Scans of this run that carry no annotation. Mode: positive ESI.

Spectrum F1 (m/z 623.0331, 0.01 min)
289.946 <124>; 290.002 <118>; 291.938 <99>; 292.917 <100>; 331.953 <120>; 333.959 <134>; 349.980 <126>; 352.938 <105>; 353.953 <130>; 393.972 <281>; 395.972 <116>; 413.979 <146>; 475.996 <177>; 477.991 <297>; 540.009 <999>; 541.011 <113>; 558.016 <367>; 623.034 <665>

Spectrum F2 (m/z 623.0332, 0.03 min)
289.943 <277>; 290.009 <164>; 290.922 <176>; 329.967 <160>; 331.954 <132>; 351.958 <123>; 373.974 <145>; 393.974 <291>; 413.974 <290>; 415.979 <218>; 455.995 <182>; 475.992 <174>; 477.989 <385>; 478.989 <164>; 540.007 <963>; 558.018 <351>; 602.019 <131>; 623.033 <999>

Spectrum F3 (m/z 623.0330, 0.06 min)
289.945 <158>; 291.941 <107>; 311.956 <125>; 331.956 <256>; 393.972 <201>; 413.983 <131>; 415.971 <97>; 451.944 <98>; 455.982 <118>; 457.986 <133>; 475.993 <465>; 477.991 <674>; 478.970 <110>; 510.925 <108>; 520.002 <131>; 540.009 <814>; 558.018 <231>; 623.030 <999>

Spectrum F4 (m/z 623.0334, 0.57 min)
288.935 <109>; 289.941 <103>; 329.964 <87>; 331.953 <171>; 354.934 <102>; 393.970 <339>; 395.966 <95>; 413.980 <139>; 415.973 <90>; 455.979 <130>; 475.994 <205>; 477.990 <282>; 540.007 <598>; 541.013 <112>; 542.014 <84>; 558.020 <211>; 602.023 <109>; 623.032 <999>

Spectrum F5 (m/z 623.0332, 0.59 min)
291.941 <123>; 309.954 <137>; 311.957 <142>; 333.952 <94>; 351.963 <124>; 353.961 <107>; 393.977 <277>; 413.977 <232>; 415.976 <138>; 455.990 <317>; 475.991 <256>; 477.993 <537>; 520.005 <94>; 539.476 <101>; 540.010 <841>; 541.017 <192>; 558.018 <242>; 623.035 <999>

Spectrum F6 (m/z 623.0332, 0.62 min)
269.937 <104>; 292.921 <102>; 311.943 <166>; 333.945 <227>; 351.960 <126>; 393.973 <234>; 413.976 <508>; 415.975 <189>; 416.963 <123>; 416.988 <109>; 455.989 <108>; 457.983 <179>; 475.993 <325>; 477.990 <768>; 540.006 <999>; 541.012 <166>; 558.019 <263>; 623.033 <982>

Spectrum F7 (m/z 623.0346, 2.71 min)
168.004 <167>; 287.945 <135>; 291.950 <178>; 322.700 <135>; 331.958 <131>; 332.950 <138>; 351.970 <164>; 393.970 <135>; 416.963 <119>; 454.144 <141>; 455.991 <215>; 476.003 <207>; 477.989 <298>; 479.895 <122>; 540.010 <906>; 541.008 <183>; 558.019 <229>; 623.029 <999>

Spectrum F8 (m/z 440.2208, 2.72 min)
110.072 <99>; 126.059 <123>; 133.059 <93>; 141.064 <93>; 148.890 <99>; 159.081 <94>; 167.092 <112>; 229.152 <147>; 230.117 <102>; 233.070 <999>; 234.075 <97>; 251.081 <120>; 280.173 <94>; 327.175 <121>; 331.121 <102>; 345.870 <107>; 351.016 <101>; 386.241 <115>

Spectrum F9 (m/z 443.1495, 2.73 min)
84.047 <93>; 95.061 <90>; 98.060 <79>; 111.052 <87>; 138.070 <96>; 149.014 <79>; 177.007 <89>; 211.077 <95>; 213.121 <89>; 221.002 <78>; 229.122 <85>; 232.095 <82>; 233.072 <999>; 234.074 <148>; 285.149 <82>; 317.108 <123>; 361.269 <87>; 421.030 <78>

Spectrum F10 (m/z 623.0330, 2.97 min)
173.104 <129>; 203.105 <124>; 243.184 <136>; 292.932 <198>; 329.966 <190>; 349.965 <123>; 357.181 <143>; 393.973 <186>; 395.966 <128>; 413.974 <237>; 415.972 <181>; 455.987 <304>; 475.994 <264>; 477.990 <343>; 540.005 <999>; 541.006 <138>; 558.013 <207>; 623.033 <871>

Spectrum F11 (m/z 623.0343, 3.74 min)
53.971 <116>; 190.971 <119>; 248.979 <173>; 263.104 <118>; 274.937 <141>; 331.958 <127>; 355.057 <124>; 393.970 <445>; 415.975 <129>; 457.984 <119>; 475.995 <329>; 477.987 <411>; 520.000 <122>; 540.008 <999>; 541.004 <181>; 553.032 <133>; 558.023 <297>; 623.031 <999>

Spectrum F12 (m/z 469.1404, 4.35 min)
124.078 <130>; 127.018 <129>; 136.110 <121>; 136.995 <116>; 137.167 <96>; 191.951 <96>; 202.123 <120>; 229.261 <129>; 233.205 <100>; 246.067 <999>; 247.065 <256>; 263.132 <120>; 287.079 <98>; 300.086 <114>; 300.152 <100>; 323.140 <107>; 336.136 <107>; 380.272 <116>

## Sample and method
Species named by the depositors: Homo sapiens
Acquired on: maXis
Preparation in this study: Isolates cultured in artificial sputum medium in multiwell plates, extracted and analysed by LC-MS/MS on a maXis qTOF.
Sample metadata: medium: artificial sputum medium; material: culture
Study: CF Strains ASM Media
Tags: Cystic Fibrosis, isolates, pathogen
